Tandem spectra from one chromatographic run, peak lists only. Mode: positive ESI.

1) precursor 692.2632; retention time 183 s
84.073 0.34
120.070 0.51
129.090 0.67
155.068 1.00
171.061 0.50
177.087 0.55
189.072 0.93
302.124 0.38
417.175 0.50
690.335 0.46

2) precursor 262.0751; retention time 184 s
120.070 0.05
190.050 0.02
216.047 0.04
217.057 0.57
218.062 0.09
219.072 0.22
220.076 0.02
235.067 0.09
244.064 0.04
262.075 1.00

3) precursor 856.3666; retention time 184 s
155.068 0.15
186.108 0.16
284.101 0.69
369.182 0.20
397.174 0.53
496.234 0.28
610.264 0.14
643.275 1.00
644.276 0.29
856.366 0.30

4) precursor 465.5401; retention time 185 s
84.074 0.41
86.088 0.41
110.062 0.93
120.071 0.30
129.091 1.00
243.114 0.31
276.132 0.73
305.110 0.30
323.118 0.73
452.150 0.46

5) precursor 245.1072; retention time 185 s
103.044 0.16
120.070 0.61
121.072 0.07
126.067 0.07
153.052 0.18
154.060 1.00
155.063 0.08
172.097 0.18
217.114 0.08
245.106 0.06

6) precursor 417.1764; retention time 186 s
116.060 0.13
120.070 0.34
127.075 1.00
128.079 0.08
155.068 0.89
201.105 0.07
217.112 0.09
229.099 0.06
263.114 0.08
302.123 0.09

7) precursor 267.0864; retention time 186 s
97.064 0.16
115.046 0.11
117.060 0.10
120.071 0.23
129.091 0.15
136.052 0.13
144.068 1.00
145.071 0.16
211.027 0.12
239.090 0.11

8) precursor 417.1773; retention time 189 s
84.073 0.11
110.061 0.21
120.070 0.26
127.075 1.00
129.091 0.20
155.068 0.65
167.078 0.09
195.070 0.13
209.084 0.12
217.118 0.11

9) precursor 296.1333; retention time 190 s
105.062 0.19
112.064 0.22
120.072 0.48
130.054 0.19
137.093 0.38
140.058 0.40
156.066 0.20
183.060 0.79
197.078 0.25
296.133 1.00

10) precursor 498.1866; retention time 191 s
120.070 0.62
181.082 0.48
209.075 0.26
399.144 0.49
424.665 0.20
447.667 1.00
448.169 0.56
467.189 0.72
467.689 0.49
498.187 0.57

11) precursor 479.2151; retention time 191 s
115.077 0.49
181.082 1.00
183.134 0.26
198.107 0.34
209.075 0.84
217.100 0.98
226.099 0.97
314.144 0.76
323.145 0.26
436.217 0.27

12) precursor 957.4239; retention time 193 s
217.100 0.10
226.100 0.18
314.145 1.00
315.148 0.17
434.167 0.22
436.219 0.10
524.263 0.09
531.212 0.10
616.294 0.07
644.285 0.20

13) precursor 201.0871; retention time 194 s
91.047 0.22
115.044 0.45
117.049 0.41
130.055 0.58
132.070 1.00
133.073 0.27
142.053 0.50
158.073 0.20
159.079 0.51
160.081 0.33

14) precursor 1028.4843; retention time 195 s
212.103 0.48
309.153 0.10
422.238 0.29
502.248 0.97
503.250 0.30
713.343 0.85
714.346 0.29
737.378 0.25
794.398 0.11
1028.485 1.00

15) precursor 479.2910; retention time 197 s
115.096 0.34
120.089 0.46
129.110 0.32
181.112 1.00
198.139 0.34
209.108 0.58
217.134 0.90
226.136 0.89
314.195 0.57
323.198 0.32

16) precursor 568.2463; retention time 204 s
169.119 1.00
170.121 0.10
197.111 0.31
231.150 0.09
241.060 0.12
255.074 0.06
328.193 0.26
338.104 0.30
409.170 0.13
437.163 0.06

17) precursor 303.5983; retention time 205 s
138.009 0.40
139.989 1.00
157.999 0.85
176.008 0.53
223.019 0.97
225.072 0.45
251.012 0.50
269.021 0.85
287.030 0.31
297.017 0.41

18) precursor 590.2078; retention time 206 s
129.087 0.08
183.126 0.06
197.103 0.07
237.093 0.17
350.163 0.27
378.081 0.10
431.139 0.08
477.137 0.36
478.141 0.15
590.208 1.00

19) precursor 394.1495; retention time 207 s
86.088 0.05
103.041 0.05
120.066 1.00
121.069 0.10
129.086 0.05
130.049 0.11
172.055 0.05
189.080 0.11
218.055 0.10
235.079 0.43

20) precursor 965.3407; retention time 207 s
129.089 0.46
171.054 0.49
189.065 0.52
216.072 0.39
473.139 0.42
501.172 0.45
572.199 1.00
653.239 0.40
671.255 0.73
965.343 0.99

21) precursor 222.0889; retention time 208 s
91.044 0.03
93.059 0.03
103.043 0.22
104.047 0.04
107.037 0.03
119.059 0.02
120.068 1.00
121.071 0.15
131.033 0.03
132.982 0.02

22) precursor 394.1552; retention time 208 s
84.072 0.17
120.068 1.00
121.071 0.17
129.088 0.25
130.053 0.19
136.060 0.19
189.085 0.23
201.099 0.21
235.084 0.38
296.131 0.16

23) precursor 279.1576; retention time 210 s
86.093 0.25
91.050 0.37
103.049 0.26
107.045 0.18
120.075 0.92
130.063 0.20
175.079 0.38
186.085 0.43
203.110 0.45
231.103 1.00

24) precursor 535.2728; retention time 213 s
102.047 0.69
110.064 0.47
120.072 1.00
129.095 0.92
136.065 0.67
148.051 0.93
199.092 0.51
371.207 0.48
470.262 0.55
487.216 0.61

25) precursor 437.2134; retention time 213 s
86.089 0.31
110.089 0.18
120.072 0.94
129.094 1.00
130.094 0.21
176.105 0.17
183.137 0.18
185.151 0.19
226.105 0.22
251.129 0.17

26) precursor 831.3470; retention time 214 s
86.089 0.58
102.048 0.31
129.094 0.41
148.051 0.43
171.064 0.24
227.159 0.30
261.128 1.00
455.268 0.19
644.749 0.19
800.380 0.22

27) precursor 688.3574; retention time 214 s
127.078 0.34
129.093 0.57
155.072 1.00
169.122 0.68
197.117 0.45
226.139 0.61
254.132 0.93
353.197 0.40
371.206 0.49
373.200 0.39

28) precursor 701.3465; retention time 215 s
84.074 0.11
115.081 0.08
120.073 0.16
129.094 0.14
130.043 0.10
169.121 0.12
171.065 0.13
173.118 0.08
244.114 0.08
701.346 1.00

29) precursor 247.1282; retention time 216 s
91.048 0.14
103.047 0.19
105.062 0.10
113.027 0.33
117.061 0.12
120.072 1.00
121.076 0.07
156.078 0.08
174.117 0.66
175.118 0.11

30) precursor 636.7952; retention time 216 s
102.047 0.24
129.093 0.68
148.050 0.31
183.101 0.27
228.119 0.30
229.104 0.23
230.061 0.27
241.065 0.48
259.076 0.56
343.138 1.00

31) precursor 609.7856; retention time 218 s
84.074 0.35
102.046 0.26
120.072 0.45
127.077 0.33
129.092 1.00
136.063 0.29
155.070 0.30
171.062 0.27
201.106 0.53
249.094 0.35

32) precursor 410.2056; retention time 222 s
86.085 0.31
116.058 0.31
120.067 1.00
129.088 0.60
130.069 0.33
156.082 0.33
183.129 0.48
196.039 0.33
201.099 0.67
229.090 0.34

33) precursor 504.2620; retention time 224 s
84.073 0.22
120.072 0.24
129.091 1.00
136.064 0.25
141.094 0.20
143.104 0.22
155.068 0.27
201.107 0.54
229.100 0.19
240.112 0.21

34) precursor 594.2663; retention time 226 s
115.078 0.71
129.093 0.41
150.046 0.43
181.084 0.65
183.134 0.35
209.078 0.63
226.102 1.00
278.127 0.41
296.141 0.44
434.170 0.63

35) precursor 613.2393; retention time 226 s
86.090 0.50
120.071 1.00
129.094 0.98
136.064 0.49
181.086 0.48
498.193 0.45
525.227 0.50
547.724 0.79
548.224 0.72
613.238 0.98

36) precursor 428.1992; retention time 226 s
108.037 0.60
110.065 0.54
129.091 0.56
130.058 0.64
143.073 0.55
183.064 0.54
246.080 0.51
301.104 0.56
385.147 0.71
428.196 1.00

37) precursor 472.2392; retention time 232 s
84.040 0.15
86.094 0.25
120.076 0.42
129.098 0.30
136.069 0.22
169.124 0.17
189.078 0.19
201.119 0.17
231.105 0.13
472.238 1.00

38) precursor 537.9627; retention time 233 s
84.078 0.24
129.098 1.00
136.072 0.25
169.128 0.77
183.107 0.28
197.123 0.44
240.125 0.23
263.128 0.21
308.147 0.28
328.211 0.29

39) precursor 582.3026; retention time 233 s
84.078 0.46
120.077 0.75
129.098 1.00
130.102 0.23
136.070 0.83
170.054 0.21
173.123 0.31
181.091 0.22
189.082 0.21
200.131 0.32

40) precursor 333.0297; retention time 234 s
86.088 0.14
110.061 0.22
155.992 0.15
156.062 0.15
171.080 0.15
201.055 0.20
212.013 0.17
311.047 0.16
331.178 0.24
333.029 1.00

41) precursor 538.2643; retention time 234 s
84.072 0.22
110.060 0.21
120.067 0.35
129.090 1.00
130.038 0.15
136.062 0.23
148.047 0.15
169.117 0.30
185.146 0.15
235.085 0.19

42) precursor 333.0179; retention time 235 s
108.026 0.13
156.057 0.14
157.056 0.12
173.039 0.20
177.029 0.17
189.046 0.13
246.075 0.13
278.086 0.13
331.163 0.20
333.017 1.00

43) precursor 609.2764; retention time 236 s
183.051 0.06
183.124 0.36
266.077 0.50
267.080 0.07
351.154 1.00
352.156 0.17
379.145 0.27
380.147 0.06
450.207 0.07
478.200 0.07

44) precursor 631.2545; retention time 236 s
129.084 0.04
306.065 0.04
333.016 0.05
373.136 0.04
419.133 0.17
472.186 0.07
518.187 0.37
519.189 0.09
520.191 0.04
631.255 1.00

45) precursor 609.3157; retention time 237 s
129.093 0.13
183.065 0.09
183.136 0.60
238.101 0.08
266.095 0.65
333.038 0.11
351.177 1.00
352.178 0.16
379.170 0.38
450.237 0.10

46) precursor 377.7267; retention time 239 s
120.082 0.10
169.133 1.00
170.136 0.10
184.138 0.07
197.128 0.95
198.130 0.17
263.137 0.13
294.178 0.16
296.195 0.48
297.199 0.13

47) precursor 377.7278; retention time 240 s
120.079 0.12
169.133 0.72
170.139 0.12
183.057 0.15
195.112 0.09
197.128 1.00
198.129 0.20
263.135 0.13
296.195 0.55
297.197 0.13

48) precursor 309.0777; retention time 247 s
156.073 0.13
180.074 0.13
205.071 0.13
206.077 0.27
207.084 0.14
208.085 0.07
235.080 0.12
263.074 1.00
264.075 0.21
281.084 0.10

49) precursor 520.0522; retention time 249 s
84.083 0.36
120.084 0.26
129.106 1.00
130.088 0.17
136.078 0.18
240.140 0.18
244.098 0.21
258.151 0.20
276.165 0.18
315.173 0.19

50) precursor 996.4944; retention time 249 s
120.084 0.90
143.122 0.48
171.118 1.00
253.125 0.85
286.148 0.44
387.195 0.37
441.212 0.34
532.254 0.42
550.266 0.52
663.357 0.46

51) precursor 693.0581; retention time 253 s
120.082 0.22
129.103 0.39
195.116 0.15
240.137 0.10
263.143 0.72
264.146 0.11
360.197 1.00
409.251 0.11
620.349 0.11
638.358 0.12

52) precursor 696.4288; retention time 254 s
126.061 0.06
129.108 0.13
195.123 0.09
197.137 0.08
263.150 0.64
264.150 0.08
360.206 1.00
361.210 0.20
620.368 0.07
638.372 0.11

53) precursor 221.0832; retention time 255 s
109.015 0.20
136.028 0.71
137.033 0.16
150.042 0.59
161.072 0.16
177.056 0.86
179.043 0.18
190.063 0.14
203.074 0.18
221.083 1.00

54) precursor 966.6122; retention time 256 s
263.162 0.14
360.223 1.00
361.226 0.23
362.229 0.03
381.245 0.04
409.244 0.12
480.322 0.03
508.320 0.19
509.323 0.05
607.397 0.08

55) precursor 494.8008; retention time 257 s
120.090 0.69
129.113 0.83
169.148 1.00
185.107 0.39
263.161 0.46
285.146 0.34
310.166 0.59
382.207 0.63
409.244 0.38
481.282 0.73

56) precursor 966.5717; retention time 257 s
169.142 0.03
263.151 0.15
360.208 1.00
361.211 0.21
409.226 0.14
410.229 0.04
480.301 0.03
508.298 0.18
509.302 0.05
607.371 0.08

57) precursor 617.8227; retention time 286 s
120.080 0.85
129.102 0.40
189.100 0.34
219.148 0.35
233.069 0.20
455.984 0.25
475.991 0.21
477.992 0.23
540.005 1.00
558.018 0.34

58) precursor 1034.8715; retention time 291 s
129.101 0.38
157.135 0.84
185.130 1.00
217.083 0.55
261.140 0.41
288.121 0.52
314.172 0.62
383.196 0.62
401.203 0.38
496.278 0.37

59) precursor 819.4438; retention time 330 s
129.101 0.09
201.129 0.10
350.194 0.08
358.151 0.07
361.073 0.21
554.246 0.08
598.265 0.08
665.302 0.08
719.361 0.08
819.449 1.00

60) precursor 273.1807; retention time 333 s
92.055 0.13
97.067 0.13
107.045 0.12
142.075 0.13
203.151 0.13
207.124 0.15
215.094 0.13
251.121 0.15
256.260 0.17
273.182 1.00

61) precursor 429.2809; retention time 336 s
84.082 0.12
133.063 0.71
134.069 0.12
157.139 0.12
339.665 0.12
359.868 0.16
387.231 0.14
393.272 0.15
413.368 0.12
429.281 1.00

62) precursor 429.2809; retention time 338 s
84.080 0.13
105.070 0.15
133.065 0.11
235.955 0.13
300.904 0.11
325.146 0.13
330.379 0.12
363.889 0.11
387.242 0.18
429.283 1.00

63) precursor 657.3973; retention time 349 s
106.050 0.16
215.132 0.17
217.033 0.30
437.191 0.32
438.190 0.23
481.364 0.28
482.371 0.17
533.124 0.16
604.339 0.17
657.394 1.00

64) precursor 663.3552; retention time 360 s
101.074 0.12
129.103 0.12
225.100 0.15
343.128 0.35
367.238 0.12
390.867 0.11
498.363 0.14
567.556 0.12
660.302 0.11
663.356 1.00

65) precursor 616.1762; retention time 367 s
96.047 0.06
110.088 0.06
120.077 0.06
163.090 0.06
201.119 0.08
233.036 0.05
499.156 0.06
557.164 0.22
558.167 0.30
616.173 1.00

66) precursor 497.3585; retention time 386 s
90.977 0.11
107.087 0.10
136.066 0.14
147.114 0.15
149.139 0.14
181.029 0.10
239.930 0.10
255.894 0.10
477.232 0.11
497.357 1.00

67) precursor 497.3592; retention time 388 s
136.069 0.14
215.049 0.12
299.256 0.31
300.258 0.23
309.877 0.14
331.297 0.12
411.450 0.13
438.215 0.14
495.267 1.00
497.356 0.33

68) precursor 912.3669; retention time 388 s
120.078 0.06
136.062 0.23
159.059 0.09
261.127 0.06
348.070 0.24
383.272 0.17
485.340 1.00
486.343 0.40
487.340 0.08
912.370 0.08

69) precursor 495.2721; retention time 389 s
84.080 0.04
95.083 0.04
136.064 0.10
209.090 0.04
210.232 0.04
215.090 0.05
243.059 0.06
359.213 0.04
490.825 0.04
495.271 1.00

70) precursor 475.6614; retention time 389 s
136.060 0.90
205.085 1.00
206.089 0.37
239.010 0.16
336.974 0.18
369.248 0.15
379.039 0.41
391.183 0.18
405.162 0.31
423.174 0.20

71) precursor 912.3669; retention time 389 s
136.062 0.20
261.121 0.13
289.155 0.09
348.070 0.33
383.271 0.20
384.266 0.09
485.339 1.00
486.344 0.37
487.341 0.09
912.357 0.09

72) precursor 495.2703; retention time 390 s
131.050 0.04
136.061 0.09
174.071 0.04
195.003 0.05
217.090 0.04
277.902 0.05
389.842 0.04
413.918 0.04
493.260 0.05
495.271 1.00

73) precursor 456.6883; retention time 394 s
135.079 0.15
136.061 0.50
151.076 0.19
163.074 0.55
179.108 0.65
205.087 0.35
207.101 1.00
208.107 0.37
243.111 0.18
261.127 0.61

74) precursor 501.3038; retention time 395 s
95.086 0.01
98.977 0.01
128.983 0.01
185.044 0.01
259.138 0.02
261.145 0.10
262.149 0.01
263.196 0.01
293.052 0.01
501.304 1.00

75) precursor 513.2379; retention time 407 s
103.036 0.17
136.066 0.15
233.194 0.16
263.046 0.33
281.060 0.33
423.204 0.20
448.929 0.15
459.261 0.15
477.260 0.15
513.240 1.00

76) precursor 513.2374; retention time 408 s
123.120 0.13
134.085 0.16
172.144 0.13
239.041 0.14
263.046 0.20
281.062 0.40
317.082 0.13
344.991 0.13
455.207 0.16
513.235 1.00

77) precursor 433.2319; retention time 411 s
95.083 0.53
109.100 0.39
136.938 0.42
205.084 0.33
255.097 0.35
299.258 0.84
335.076 0.33
347.303 0.49
401.204 0.46
433.231 1.00

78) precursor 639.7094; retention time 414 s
124.083 0.28
247.210 0.37
342.198 0.18
407.206 0.17
431.188 0.17
450.818 0.17
536.214 0.17
595.346 0.17
637.358 0.23
639.710 1.00

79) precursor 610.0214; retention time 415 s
144.081 0.22
199.091 0.18
303.198 0.20
313.207 0.21
407.206 0.25
441.229 0.23
495.250 0.18
566.988 0.22
608.013 0.21
610.024 1.00

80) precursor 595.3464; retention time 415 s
77.006 0.10
133.085 0.23
247.211 0.11
301.170 0.11
311.194 0.16
407.203 0.12
408.212 0.09
413.663 0.10
451.235 0.12
595.346 1.00

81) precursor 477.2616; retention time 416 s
136.063 0.04
189.052 0.03
189.091 0.11
227.068 0.03
291.195 0.14
292.199 0.05
378.995 0.04
459.251 0.07
475.248 0.04
477.261 1.00

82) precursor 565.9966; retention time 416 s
121.064 0.22
133.087 0.22
142.085 0.14
151.115 0.14
240.112 0.16
277.097 0.21
336.128 0.19
419.905 0.16
452.227 0.16
565.992 1.00

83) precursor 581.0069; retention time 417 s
137.066 0.18
166.090 0.16
188.102 0.23
301.140 0.29
389.846 0.22
495.255 0.20
539.270 0.17
578.671 0.22
578.999 0.20
581.004 1.00

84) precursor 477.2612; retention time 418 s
136.060 0.05
187.036 0.05
189.090 0.09
206.089 0.04
227.070 0.07
291.193 0.05
377.019 0.04
459.243 0.05
460.252 0.08
477.260 1.00

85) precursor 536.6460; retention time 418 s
129.101 1.00
149.098 0.61
177.114 0.71
205.084 0.53
285.011 0.54
337.204 0.57
399.287 0.55
477.260 0.76
534.973 0.54
536.644 0.92

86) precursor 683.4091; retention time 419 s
131.070 0.02
133.087 0.05
165.091 0.03
166.092 0.03
177.110 0.03
247.204 0.03
419.218 0.02
559.308 0.02
680.898 0.02
683.409 1.00

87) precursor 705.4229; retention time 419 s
121.066 0.05
124.083 0.05
129.101 0.03
140.083 0.04
247.205 0.06
355.127 0.03
451.238 0.04
477.253 0.04
639.374 0.04
705.420 1.00

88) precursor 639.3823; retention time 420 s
133.083 0.03
147.077 0.02
166.090 0.03
177.113 0.03
221.140 0.02
247.204 0.05
301.138 0.04
451.229 0.03
573.344 0.02
639.382 1.00

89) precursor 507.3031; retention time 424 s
86.098 0.10
116.014 0.07
270.281 0.10
315.181 0.07
327.725 0.07
375.191 0.07
407.195 0.07
409.823 0.07
451.240 0.09
507.303 1.00

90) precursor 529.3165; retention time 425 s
243.119 0.15
263.043 0.24
281.066 0.17
301.140 0.65
302.143 0.33
436.207 0.15
493.262 0.15
527.278 0.16
527.311 0.17
529.318 1.00

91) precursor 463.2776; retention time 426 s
114.066 0.54
183.158 0.51
199.093 1.00
224.140 0.55
232.933 0.49
267.717 0.53
310.906 0.46
325.199 0.48
342.014 0.47
370.203 0.56

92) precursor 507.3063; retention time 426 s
129.996 0.59
148.083 0.58
205.093 0.63
275.168 0.66
287.149 1.00
311.183 0.61
320.916 0.65
323.035 0.66
332.188 0.70
371.708 0.67

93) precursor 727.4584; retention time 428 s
95.082 0.02
174.098 0.02
344.862 0.02
345.237 0.02
374.719 0.02
436.091 0.02
552.502 0.02
617.371 0.02
707.526 0.02
727.459 1.00

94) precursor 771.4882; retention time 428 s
150.068 0.05
224.227 0.03
301.136 0.05
323.253 0.04
372.241 0.05
412.306 0.03
493.153 0.04
661.466 0.04
769.393 0.03
771.487 1.00

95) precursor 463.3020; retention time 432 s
111.045 0.02
127.035 0.02
147.126 0.02
171.062 0.03
199.091 0.03
337.161 0.06
345.241 0.02
357.230 0.03
377.197 0.04
463.303 1.00

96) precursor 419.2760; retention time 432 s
81.072 0.05
127.036 0.04
136.079 0.05
149.021 0.07
172.042 0.04
293.135 0.07
308.294 0.05
339.217 0.07
354.301 0.08
419.277 1.00

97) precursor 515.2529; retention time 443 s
98.982 0.04
101.070 0.04
189.096 0.05
227.051 0.05
291.185 0.06
331.221 0.07
341.304 0.05
342.309 0.05
453.815 0.04
515.252 1.00

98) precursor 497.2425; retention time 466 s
123.122 0.09
124.119 0.10
137.054 0.08
140.073 0.12
164.933 0.11
195.002 0.10
262.184 0.09
303.185 0.09
459.286 0.11
497.244 1.00

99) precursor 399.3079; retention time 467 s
93.069 0.12
100.073 0.11
172.141 0.11
190.035 0.12
200.096 0.11
296.299 0.32
343.228 0.13
344.810 0.10
379.398 0.11
399.308 1.00

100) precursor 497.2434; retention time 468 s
128.958 0.07
155.035 0.07
161.071 0.07
189.164 0.07
195.072 0.07
211.049 0.08
239.089 0.07
256.260 0.09
259.119 0.10
497.242 1.00

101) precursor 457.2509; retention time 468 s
115.061 0.15
189.093 0.29
190.099 0.16
197.074 0.14
215.179 0.13
225.069 1.00
226.069 0.23
227.063 0.58
245.125 0.12
340.222 0.13

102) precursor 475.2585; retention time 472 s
169.043 0.06
189.091 0.04
190.100 0.15
225.068 1.00
226.069 0.16
227.065 0.28
228.072 0.03
251.046 0.06
307.109 0.04
364.173 0.04

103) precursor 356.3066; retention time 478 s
86.094 1.00
87.097 0.03
95.082 0.14
109.098 0.14
111.113 0.04
123.111 0.06
128.956 0.03
132.099 0.97
133.101 0.12
137.129 0.04

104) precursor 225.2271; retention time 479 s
81.071 0.34
91.060 0.10
93.072 0.21
95.087 1.00
96.092 0.13
99.083 0.13
109.104 0.30
110.109 0.16
111.119 0.15
123.120 0.19

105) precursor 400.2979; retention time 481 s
105.001 0.09
135.124 0.10
171.146 0.08
200.136 0.07
281.189 0.08
317.215 0.11
345.253 0.09
398.287 0.13
398.360 0.08
400.297 1.00

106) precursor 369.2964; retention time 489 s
62.058 0.11
147.122 0.12
156.964 0.13
185.107 0.11
283.277 0.11
303.209 0.10
322.185 0.10
324.330 0.22
327.229 0.25
369.297 1.00

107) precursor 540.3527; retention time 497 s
245.190 0.12
256.268 0.14
274.957 0.13
285.130 0.15
290.163 0.12
322.085 0.12
343.210 0.15
497.279 0.18
498.283 0.12
540.353 1.00

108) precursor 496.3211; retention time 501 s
95.086 0.21
165.015 0.13
196.022 0.15
215.110 0.15
240.918 0.13
322.023 0.13
325.181 0.14
349.813 0.17
437.185 0.13
496.322 1.00

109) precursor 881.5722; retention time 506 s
162.089 0.05
218.937 0.04
259.145 0.04
373.210 0.07
485.307 0.05
554.224 0.06
667.297 0.04
767.448 0.05
879.616 0.06
881.576 1.00

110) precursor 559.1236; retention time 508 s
184.882 0.06
281.041 0.07
299.060 0.08
301.206 0.48
302.045 0.07
302.214 0.17
322.215 0.07
355.067 0.09
519.248 0.11
559.120 1.00

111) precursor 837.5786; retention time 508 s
198.970 0.03
409.248 0.03
507.408 0.03
537.476 0.03
538.488 0.03
711.401 0.03
767.470 0.06
768.463 0.05
833.627 0.03
837.575 1.00

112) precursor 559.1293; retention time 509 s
119.040 0.22
137.066 0.15
177.111 0.16
287.013 0.15
300.067 0.21
301.211 0.60
302.214 0.29
513.305 0.15
545.734 0.16
559.132 1.00

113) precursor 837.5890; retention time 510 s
95.084 0.07
147.016 0.07
282.922 0.07
283.109 0.08
474.003 0.07
524.490 0.08
537.486 0.14
767.489 0.08
768.469 0.08
837.589 1.00

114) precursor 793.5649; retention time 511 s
85.100 0.03
195.011 0.03
406.328 0.04
407.332 0.04
437.192 0.04
461.287 0.03
495.441 0.03
621.337 0.03
791.620 0.03
793.566 1.00

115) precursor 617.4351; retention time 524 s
90.861 0.07
210.071 0.06
266.109 0.06
294.946 0.06
311.933 0.06
324.725 0.06
353.944 0.06
477.968 0.07
539.995 0.09
617.435 1.00

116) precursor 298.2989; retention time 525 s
102.083 0.15
163.108 0.06
166.968 0.07
184.165 0.07
198.948 0.06
201.124 0.06
245.759 0.07
275.170 0.06
282.279 0.06
298.299 1.00

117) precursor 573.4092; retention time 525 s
89.057 0.03
312.287 0.03
327.212 0.03
342.861 0.03
373.215 0.02
429.223 0.02
434.954 0.02
492.092 0.02
520.515 0.02
573.410 1.00

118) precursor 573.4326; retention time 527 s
136.065 0.03
171.079 0.03
195.133 0.03
213.145 0.03
236.888 0.03
272.986 0.04
300.136 0.03
313.337 0.03
333.298 0.03
573.434 1.00

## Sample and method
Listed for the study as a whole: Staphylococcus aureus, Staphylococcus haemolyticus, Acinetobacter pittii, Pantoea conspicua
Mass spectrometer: maXis
Sample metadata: material: bacterial isolate extract; extract: 50% methanol; method: C18 reversed phase, positive mode, maXis Impact
Dataset: Metabolome vs Metagenome Project
Repository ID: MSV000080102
